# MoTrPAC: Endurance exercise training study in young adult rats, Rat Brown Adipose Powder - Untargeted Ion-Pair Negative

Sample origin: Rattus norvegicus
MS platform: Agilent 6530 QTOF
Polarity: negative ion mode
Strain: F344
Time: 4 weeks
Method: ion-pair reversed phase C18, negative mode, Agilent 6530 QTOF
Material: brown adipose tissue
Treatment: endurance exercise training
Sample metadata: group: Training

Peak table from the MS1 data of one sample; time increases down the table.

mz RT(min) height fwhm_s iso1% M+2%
403.982 5.57 2.7e3 4 - -
414.037 5.57 2.2e3 4 - -
318.997 5.59 4.1e3 6 - -
473.001 5.59 4.0e3 5 - -
362.291 5.59 3.7e3 5 - -
442.073 5.59 3.5e3 4 - -
385.969 5.59 2.8e3 5 - -
232.976 5.60 6.0e3 23 - -
214.989 5.60 4.8e3 6 - -
263.994 5.62 4.0e3 32 - -
146.046 5.62 3.9e3 10 - -
433.177 5.62 3.4e3 5 - -
485.032 5.62 3.2e3 6 - -
239.035 5.64 3.0e3 4 - -
363.921 5.64 2.8e3 39 - -
303.953 5.65 7.0e3 9 22 25
413.001 5.65 2.3e3 11 - -
479.913 5.65 2.3e3 13 - -
317.970 5.65 2.2e3 8 - -
435.961 5.67 7.7e3 7 - -
363.974 5.67 5.5e3 8 - -
445.978 5.67 3.6e3 7 - -
399.939 5.67 3.4e3 7 - -
288.950 5.67 3.1e3 6 - -
417.948 5.67 2.8e3 5 - -
270.978 5.67 2.6e3 7 - -
142.999 5.69 7.9e3 6 - -
99.009 5.69 5.5e3 6 - -
115.921 5.69 5.3e3 15 - -
347.025 5.69 4.6e3 6 - -
324.094 5.69 3.7e3 5 - -
449.972 5.69 3.7e3 6 - -
595.947 5.69 2.9e3 5 - -
114.935 5.69 2.7e3 12 - -
352.980 5.69 2.2e3 9 - -
380.030 5.70 1.1e4 6 - -
493.018 5.70 1.1e4 5 27 -
496.026 5.70 7.9e3 6 - -
129.020 5.70 7.2e3 7 - -
349.012 5.70 7.1e3 6 - -
366.015 5.70 6.4e3 6 - -
100.934 5.70 5.4e3 9 - -
112.988 5.70 4.9e3 7 - -
593.031 5.70 4.7e3 5 - -
498.020 5.70 4.0e3 5 - -
124.008 5.70 3.9e3 8 - -
689.025 5.70 2.8e3 5 - -
521.963 5.70 2.8e3 9 37 -
415.988 5.70 2.7e3 7 - -
578.028 5.70 2.6e3 5 - -
437.941 5.70 2.6e3 7 - -
593.949 5.70 2.6e3 11 - -
145.014 5.70 2.5e3 5 - -
330.998 5.70 2.4e3 9 - -
603.049 5.70 2.3e3 6 - -
525.047 5.70 2.3e3 6 - -
411.048 5.70 2.3e3 6 - -
521.046 5.72 1.0e4 6 28 -
481.955 5.72 8.3e3 6 36 34
312.095 5.72 6.8e3 6 - -
464.033 5.72 6.6e3 7 - -
668.101 5.72 5.9e3 4 - -
397.033 5.72 5.4e3 6 - -
554.984 5.72 5.3e3 8 57 -
597.032 5.72 5.0e3 6 - -
434.993 5.72 4.7e3 6 - -
557.009 5.72 4.6e3 7 - -
481.031 5.72 4.5e3 6 30 -
524.052 5.72 3.8e3 6 - -
510.972 5.72 3.7e3 8 - -
424.080 5.72 3.6e3 5 - -
509.965 5.72 3.4e3 7 - -
669.017 5.72 2.9e3 5 - -
563.033 5.72 2.9e3 8 - -
762.061 5.72 2.9e3 5 - -
671.109 5.72 2.9e3 4 - -
584.104 5.72 2.8e3 4 - -
425.027 5.72 2.8e3 6 - -
479.954 5.72 2.6e3 9 - -
462.033 5.72 2.6e3 6 - -
636.988 5.72 2.6e3 6 - -
744.086 5.72 2.5e3 4 - -
573.967 5.72 2.5e3 67 - -
131.945 5.72 2.4e3 29 - -
546.036 5.72 2.4e3 7 - -
478.949 5.72 2.3e3 6 - -
359.012 5.74 3.5e3 7 - -
357.986 5.74 3.0e3 7 - -
615.002 5.74 2.7e3 9 - -
540.019 5.74 2.6e3 7 - -
557.993 5.74 2.3e3 8 - -
414.994 5.74 2.3e3 8 - -
611.981 5.74 2.2e3 7 - -
596.968 5.74 2.2e3 8 - -
530.932 5.75 2.4e3 12 - -
416.984 5.77 2.2e3 8 - -
118.925 5.79 5.3e3 78 - -
251.974 5.79 4.8e3 67 - -
498.986 5.79 2.3e3 8 - -
464.922 5.79 2.2e3 9 - -
